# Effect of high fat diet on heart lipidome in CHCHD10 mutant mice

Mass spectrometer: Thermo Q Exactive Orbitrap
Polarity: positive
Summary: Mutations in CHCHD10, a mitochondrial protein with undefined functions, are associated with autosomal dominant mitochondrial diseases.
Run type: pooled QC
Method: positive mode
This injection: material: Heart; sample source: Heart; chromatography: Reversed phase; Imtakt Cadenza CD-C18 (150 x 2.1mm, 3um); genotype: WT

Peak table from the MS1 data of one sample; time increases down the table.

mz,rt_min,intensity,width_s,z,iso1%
359.8174,0.20,6.8e5,11,-,-
360.9893,0.20,5.0e5,14,1,12
347.9452,0.21,8.0e5,9,1,12
505.7477,0.21,6.7e5,11,1,20
328.9142,0.22,6.8e6,10,1,10
326.9191,0.22,8.4e5,10,-,-
305.8983,0.22,8.4e5,9,1,8
342.9663,0.22,6.4e5,9,1,11
420.8950,0.22,6.0e5,11,1,15
327.9171,0.22,5.0e5,10,-,-
287.8878,0.23,1.4e6,9,-,-
400.8439,0.25,4.7e5,12,1,15
667.0818,1.79,1.6e6,8,1,23
608.0875,1.81,9.5e5,9,1,63
560.0779,1.81,9.1e5,8,1,16
588.1089,1.83,5.5e6,7,1,19
786.1624,1.83,2.1e6,8,1,35
276.1909,1.83,1.1e6,5,-,-
696.1145,1.85,7.6e6,6,-,-
308.0902,1.85,3.9e6,7,1,11
343.2332,1.85,3.3e6,6,1,16
697.0959,1.85,3.1e6,4,-,-
301.1514,1.85,3.1e6,6,-,-
489.1132,1.85,2.8e6,8,-,-
369.2487,1.85,2.5e6,7,1,22
399.1434,1.85,2.4e6,6,-,-
695.1313,1.85,2.3e6,6,-,-
487.1151,1.85,2.2e6,6,1,17
305.0463,1.85,1.8e6,6,-,-
338.0296,1.85,1.5e6,7,-,-
538.1276,1.85,1.0e6,6,-,-
807.4334,1.85,8.8e5,5,-,-
664.1147,1.85,6.6e5,6,-,-
718.0970,1.85,5.3e5,7,-,-
684.2536,1.85,5.0e5,6,-,-
730.1647,1.85,4.8e5,8,1,39
262.1278,1.87,3.3e6,16,-,-
369.2124,1.87,1.3e6,6,-,-
364.0640,1.87,8.1e5,8,-,-
385.1276,1.87,6.1e5,6,-,-
522.2014,1.87,5.7e5,6,-,-
386.0251,1.90,8.8e6,10,1,10
370.0513,1.90,7.6e6,7,1,11
408.0071,1.90,4.8e6,6,-,-
371.0354,1.90,4.2e6,7,1,11
280.0913,1.90,4.1e6,6,-,-
408.9911,1.90,2.7e6,6,-,-
265.1110,1.90,2.5e6,7,-,-
392.0330,1.90,1.5e6,10,-,-
393.0171,1.90,1.0e6,7,-,-
543.1312,1.90,9.6e5,6,-,-
283.0181,1.90,8.2e5,10,-,-
527.1571,1.90,7.6e5,6,-,-
300.0834,1.90,5.1e5,10,-,-
626.0637,1.90,5.1e5,7,-,-
610.0910,1.90,5.0e5,9,-,-
411.2954,1.90,4.8e5,6,-,-
387.0091,1.92,5.8e6,11,1,8
423.9809,1.92,2.7e6,7,-,-
424.9649,1.92,1.5e6,7,-,-
323.2167,1.92,1.5e6,7,-,-
265.2113,1.92,1.3e6,6,-,-
401.1130,1.92,1.3e6,13,-,-
445.9629,1.92,9.8e5,6,-,-
286.1043,1.92,8.0e5,6,-,-
397.0583,1.92,7.6e5,10,-,-
330.0720,1.92,7.5e5,10,-,-
298.9920,1.92,6.1e5,11,-,-
336.9478,1.92,5.7e5,7,-,-
320.9738,1.92,5.6e5,8,-,-
368.0279,1.92,4.9e5,8,-,-
517.0474,1.92,4.2e5,7,-,-
332.2533,1.94,4.3e6,7,1,15
267.1097,1.94,4.2e6,8,1,11
369.9838,1.94,1.9e6,6,-,-
422.8615,1.94,1.7e6,6,-,-
406.8877,1.94,1.5e6,4,-,-
390.2586,1.94,1.5e6,8,-,-
365.2272,1.94,1.4e6,6,-,-
408.9231,1.94,1.4e6,6,-,-
354.0098,1.94,1.3e6,6,-,-
285.8942,1.94,1.3e6,7,-,-
269.9202,1.94,1.3e6,7,-,-
385.9577,1.94,1.3e6,6,-,-
424.8587,1.94,1.2e6,6,-,-
392.9492,1.94,1.2e6,6,-,-
534.0056,1.94,1.2e6,7,-,-
569.8581,1.94,1.2e6,6,-,-
533.0215,1.94,1.1e6,7,-,-
570.9775,1.94,1.1e6,6,-,-
353.8813,1.94,9.7e5,7,-,-
339.0102,1.94,9.3e5,6,-,-
416.9165,1.94,8.4e5,6,-,-
259.8915,1.94,7.8e5,6,-,-
439.0689,1.94,6.8e5,10,-,-
365.1045,1.94,6.2e5,10,-,-
275.8655,1.94,6.1e5,6,-,-
555.0035,1.94,6.1e5,7,-,-
321.8915,1.94,6.1e5,7,-,-
354.9938,1.94,5.9e5,6,-,-
251.1359,1.94,5.7e5,11,-,-
571.9611,1.94,5.6e5,6,-,-
495.0657,1.94,5.3e5,10,-,-
695.9910,1.94,5.2e5,6,-,-
261.9272,1.94,5.0e5,7,-,-
321.9337,1.94,4.9e5,6,-,-
432.1707,1.94,4.5e5,8,-,-
409.2702,1.94,4.5e5,24,-,-
423.0951,1.94,4.3e5,8,-,-
424.8968,1.94,4.3e5,7,-,-
323.0832,1.94,4.2e5,7,-,-
511.8997,1.97,7.6e6,7,1,10
495.9255,1.97,6.3e6,7,1,12
332.9552,1.97,6.2e6,7,-,-
527.8736,1.97,3.8e6,6,-,-
658.8959,1.97,3.5e6,6,-,-
674.8695,1.97,3.0e6,7,-,-
366.9005,1.97,2.8e6,7,-,-
479.9516,1.97,2.7e6,6,-,-
317.0283,1.97,2.7e6,7,-,-
636.9140,1.97,2.6e6,7,1,16
457.9697,1.97,2.6e6,7,-,-
620.9397,1.97,2.0e6,6,-,-
333.0020,1.97,1.8e6,7,-,-
676.8676,1.97,1.7e6,4,-,-
354.9839,1.97,1.7e6,6,-,-
285.1272,1.97,1.6e6,8,-,-
642.9221,1.97,1.6e6,6,-,-
660.8935,1.97,1.3e6,4,-,-
783.9093,1.97,1.3e6,6,-,-
464.0246,1.97,1.3e6,7,-,-
821.8654,1.97,1.2e6,4,-,-
707.9987,1.97,1.2e6,6,-,-
690.8432,1.97,1.2e6,6,-,-
529.8709,1.97,1.2e6,6,-,-
516.9801,1.97,1.2e6,6,-,-
370.9679,1.97,1.1e6,6,-,-
799.8838,1.97,1.1e6,6,-,-
432.2685,1.97,1.0e6,7,-,-
532.9538,1.97,1.0e6,6,-,-
316.9816,1.97,1.0e6,6,-,-
346.0462,1.97,9.9e5,10,-,-
837.8389,1.97,9.9e5,6,-,-
739.9462,1.97,9.8e5,6,-,-
294.9996,1.97,9.7e5,7,-,-
585.8321,1.97,9.6e5,6,-,-
448.0973,1.97,9.3e5,6,-,-
805.8916,1.97,9.1e5,4,-,-
301.0544,1.97,9.0e5,7,-,-
491.9148,1.97,8.8e5,6,-,-
370.9577,1.97,8.8e5,6,-,-
604.9662,1.97,8.8e5,7,-,-
432.8905,1.97,8.7e5,6,-,-
549.9797,1.97,8.6e5,10,-,-
322.0539,1.97,8.4e5,8,-,-
381.0780,1.97,8.2e5,7,-,-
548.9954,1.97,8.0e5,7,-,-
692.8407,1.97,7.7e5,4,-,-
334.9519,1.97,7.7e5,7,-,-
946.8799,1.97,7.6e5,4,-,-
438.8356,1.97,7.1e5,6,-,-
386.9415,1.97,7.0e5,6,-,-
511.0399,1.97,7.0e5,7,-,-
767.9361,1.97,6.9e5,6,-,-
484.8626,1.97,6.9e5,7,-,-
892.9497,1.97,6.8e5,6,-,-
620.0797,1.97,6.8e5,7,-,-
457.0424,1.97,6.7e5,6,-,-
416.1963,1.97,6.4e5,8,-,-
626.9942,1.97,6.3e5,7,-,-
459.9659,1.97,6.1e5,4,-,-
468.8884,1.97,6.1e5,7,-,-
553.8842,1.97,5.9e5,7,-,-
658.0362,1.97,5.9e5,7,-,-
533.9391,1.97,5.9e5,6,-,-
777.9009,1.97,5.8e5,6,-,-
654.8849,1.97,5.7e5,6,-,-
801.8803,1.97,5.5e5,4,-,-
636.0542,1.97,5.4e5,8,-,-
670.0427,1.97,5.3e5,6,-,-
631.8575,1.97,5.1e5,6,-,-
316.0541,1.97,4.7e5,7,-,-
332.0278,1.97,4.6e5,6,-,-
321.2009,1.97,4.5e5,6,-,-
716.8544,1.97,4.4e5,6,-,-
441.0679,1.97,4.3e5,7,-,-
291.0690,1.99,6.9e6,7,1,11
435.9878,1.99,6.3e6,7,1,11
414.0058,1.99,6.2e6,7,-,-
451.9617,1.99,5.7e6,6,1,10
398.0320,1.99,5.5e6,7,-,-
523.0468,1.99,5.1e6,7,-,-
473.9438,1.99,4.2e6,7,1,11
561.0023,1.99,2.8e6,6,-,-
420.0138,1.99,2.5e6,7,-,-
811.0306,1.99,2.4e6,7,1,25
442.0424,1.99,2.4e6,6,-,-
576.9761,1.99,2.2e6,6,-,-
458.0161,1.99,2.2e6,7,-,-
310.9734,1.99,2.2e6,7,-,-
489.9178,1.99,2.1e6,7,-,-
262.1641,1.99,2.1e6,11,1,16
686.0168,1.99,2.1e6,6,-,-
723.9723,1.99,1.9e6,6,-,-
701.9901,1.99,1.9e6,6,1,18
326.9473,1.99,1.9e6,7,-,-
598.9580,1.99,1.9e6,6,1,20
773.0750,1.99,1.6e6,6,-,-
848.9860,1.99,1.6e6,6,-,-
789.0489,1.99,1.6e6,6,-,-
344.9988,1.99,1.5e6,8,-,-
833.0116,1.99,1.5e6,6,-,-
420.0603,1.99,1.4e6,6,-,-
886.9414,1.99,1.4e6,6,-,-
404.0869,1.99,1.3e6,7,-,-
479.9985,1.99,1.3e6,7,-,-
827.0044,1.99,1.3e6,6,-,-
282.0478,1.99,1.3e6,10,-,-
761.9282,1.99,1.3e6,6,-,-
652.8876,1.99,1.3e6,6,-,-
870.9684,1.99,1.3e6,6,-,-
454.0391,1.99,1.3e6,7,-,-
582.9844,1.99,1.2e6,6,-,-
626.0806,1.99,1.1e6,6,-,-
545.0750,1.99,1.1e6,7,-,-
908.9247,1.99,1.1e6,6,-,-
614.9318,1.99,1.1e6,6,-,-
605.0132,1.99,1.1e6,6,-,-
288.9914,1.99,1.0e6,7,-,-
329.0248,1.99,1.0e6,8,-,-
416.0021,1.99,1.0e6,7,-,-
692.0708,1.99,1.0e6,4,-,-
924.8981,1.99,9.9e5,6,-,-
864.9605,1.99,9.8e5,4,-,-
512.0240,1.99,9.7e5,10,-,-
730.0268,1.99,9.5e5,6,-,-
457.3007,1.99,9.2e5,9,1,35
642.9680,1.99,9.0e5,6,-,-
708.0448,1.99,9.0e5,4,-,-
567.0571,1.99,8.7e5,6,-,-
422.1381,1.99,8.6e5,9,-,-
745.9536,1.99,8.4e5,6,-,-
545.0286,1.99,8.3e5,6,-,-
295.0462,1.99,8.1e5,7,-,-
688.0134,1.99,8.0e5,6,-,-
888.9388,1.99,7.9e5,6,-,-
525.0423,1.99,7.8e5,6,-,-
872.9652,1.99,7.7e5,6,-,-
664.0359,1.99,7.6e5,6,-,-
400.0273,1.99,7.5e5,7,-,-
562.9983,1.99,7.3e5,6,-,-
725.9690,1.99,7.3e5,6,-,-
578.9728,1.99,7.3e5,6,-,-
763.9256,1.99,7.2e5,6,-,-
474.0680,1.99,7.2e5,13,-,-
273.0175,1.99,7.1e5,7,-,-
752.0086,1.99,7.0e5,6,-,-
795.0571,1.99,7.0e5,6,-,-
523.1024,1.99,7.0e5,10,-,-
767.9823,1.99,6.9e5,6,-,-
829.0010,1.99,6.7e5,4,-,-
522.1190,1.99,6.6e5,6,-,-
714.0527,1.99,6.6e5,6,-,-
622.9367,1.99,6.4e5,7,-,-
589.0389,1.99,6.3e5,6,-,-
426.0685,1.99,6.2e5,6,-,-
438.1120,1.99,5.9e5,9,-,-
648.0608,1.99,5.7e5,6,-,-
785.9073,1.99,5.6e5,6,-,-
583.0316,1.99,5.5e5,6,-,-
529.1014,1.99,5.2e5,4,-,-
746.0018,1.99,5.0e5,4,-,-
279.0724,1.99,4.8e5,7,-,-
833.0594,1.99,4.8e5,6,-,-
460.0141,1.99,4.7e5,6,-,-
438.0655,1.99,4.7e5,6,-,-
551.1299,1.99,4.6e5,4,-,-
389.1784,1.99,4.4e5,10,-,-
269.0872,2.01,4.5e6,10,1,12
400.1564,2.01,4.5e6,9,1,12
251.0358,2.01,3.3e6,9,-,-
501.0647,2.01,2.8e6,7,-,-
575.1235,2.01,1.4e6,9,1,22
376.0501,2.01,1.3e6,7,-,-
507.1196,2.01,8.9e5,6,-,-
682.0862,2.01,7.8e5,6,-,-
470.0134,2.01,7.6e5,7,-,-
585.2868,2.01,7.3e5,7,1,32
629.3126,2.01,6.9e5,6,-,-
415.1559,2.01,6.2e5,7,-,-
315.1419,2.01,5.8e5,9,-,-
264.1424,2.01,5.1e5,6,-,-
276.1797,2.04,3.4e6,10,1,15
497.2347,2.04,1.6e6,7,1,28
520.3316,2.04,1.2e6,9,-,-
541.2609,2.04,1.1e6,7,1,34
608.3835,2.04,4.7e5,6,-,-
652.4095,2.04,4.3e5,4,-,-
365.1563,2.06,2.6e6,7,1,17
409.1824,2.06,2.4e6,9,1,22
453.2084,2.06,1.8e6,9,-,-
432.2804,2.06,1.8e6,7,1,15
388.2530,2.06,1.4e6,9,1,20
476.3055,2.06,1.4e6,9,-,-
344.2270,2.06,1.2e6,9,-,-
302.1954,2.06,9.2e5,7,1,17
564.3577,2.06,8.4e5,9,1,27
371.2267,2.06,5.5e5,7,-,-
443.0812,2.06,5.3e5,9,-,-
269.1000,2.06,4.9e5,9,-,-
321.1302,2.09,1.5e6,9,-,-
277.1040,2.09,8.1e5,7,1,14
300.2008,2.09,6.8e5,7,-,-
260.1850,2.09,4.4e5,9,-,-
304.2110,2.11,7.3e6,8,1,15
298.0960,2.11,8.4e5,8,1,13
258.0732,2.11,6.6e5,8,-,-
361.1383,2.13,6.9e5,9,1,22
317.0923,2.16,6.5e5,8,1,16
359.1027,2.18,2.0e6,9,1,14
298.2005,2.18,7.7e5,9,1,17
602.3731,2.20,5.2e5,8,1,33
330.2266,2.21,9.2e5,8,1,19
286.2005,2.22,9.4e5,8,1,16
558.3472,2.22,6.4e5,7,1,32
514.3212,2.22,5.9e5,7,1,25
310.2004,2.24,1.5e6,8,1,18
470.2950,2.24,4.6e5,6,1,22
331.2041,2.25,7.1e5,7,1,17
288.2161,2.29,4.4e5,7,1,19
332.2423,2.34,7.0e6,9,1,19
399.1436,2.47,1.0e6,80,-,-
358.2580,2.55,2.9e6,9,1,21
314.2318,2.56,9.0e5,10,-,-
266.1720,2.58,6.1e5,8,1,16
282.1459,2.60,3.0e6,8,-,-
287.2144,2.60,1.2e6,8,1,17
316.2475,2.68,7.4e5,9,1,21
443.2319,2.77,4.7e6,14,1,30
384.2735,2.80,2.0e6,9,1,23
266.1511,2.93,2.9e6,11,1,15
368.2789,2.96,2.7e6,9,1,24
509.3346,3.08,9.3e5,9,1,30
453.3678,3.09,1.5e6,9,1,29
602.4479,3.09,4.2e5,9,1,34
583.2539,3.20,1.2e6,10,1,38
388.2950,3.24,4.2e5,9,-,-
416.2571,3.25,2.4e6,9,1,29
342.2629,3.25,1.6e6,8,1,20
372.3181,3.27,9.7e5,155,-,-
449.3472,3.29,4.8e6,9,1,29
327.0070,3.29,2.3e6,8,1,11
394.2681,3.29,1.3e6,7,1,27
768.5354,3.29,1.1e6,6,1,53
414.2138,3.29,1.0e6,8,1,24
421.3158,3.31,5.6e6,8,1,23
751.5089,3.31,4.6e5,6,1,51
505.4100,3.31,4.4e5,7,-,-
329.0040,3.33,2.0e6,9,1,13
382.2937,3.34,4.4e5,8,-,-
412.3044,3.42,4.5e6,10,1,27
344.2786,3.46,4.0e6,8,1,21
582.2455,3.52,4.9e5,11,-,-
583.2536,3.54,3.7e6,10,1,37
343.2946,3.57,5.5e5,8,1,19
409.3413,3.61,9.1e5,13,-,-
302.2140,3.62,6.6e5,9,-,-
288.2525,3.70,1.8e6,8,1,17
390.3108,3.73,4.2e5,13,-,-
425.1478,3.76,7.2e5,7,1,23
387.1922,3.77,1.9e6,8,1,22
432.2499,3.77,6.3e5,7,1,26
370.2942,3.92,3.7e6,9,-,-
438.3202,3.92,4.2e5,11,1,30
371.2977,3.95,8.0e5,9,-,-
539.2537,3.96,6.8e5,9,-,-
304.2989,3.97,5.0e5,8,1,22
429.2653,4.00,1.4e6,8,-,-
445.3386,4.01,7.6e5,10,1,31
423.3569,4.02,4.5e6,9,1,26
461.3126,4.02,6.0e5,10,-,-
368.2785,4.07,1.2e6,9,-,-
493.3736,4.14,6.3e5,8,-,-
392.2533,4.15,8.9e5,7,-,-
396.3098,4.17,1.8e6,8,1,25
583.2537,4.27,1.2e6,8,1,37
385.2727,4.29,6.9e5,9,1,28
570.2815,4.30,4.9e6,9,1,32
592.2634,4.30,6.0e5,8,1,33
566.3230,4.33,1.3e6,8,1,32
478.3206,4.33,1.4e6,9,1,39
370.2943,4.40,2.9e6,9,1,22
542.3229,4.42,1.1e6,16,1,31
665.2655,4.44,5.6e5,9,-,-
440.3358,4.44,5.3e6,13,1,27
603.2913,4.44,2.6e6,8,1,33
621.3018,4.46,7.4e6,8,1,33
643.2837,4.46,2.9e6,9,1,34
638.3283,4.46,1.9e6,9,1,32
659.2562,4.46,9.5e5,8,1,34
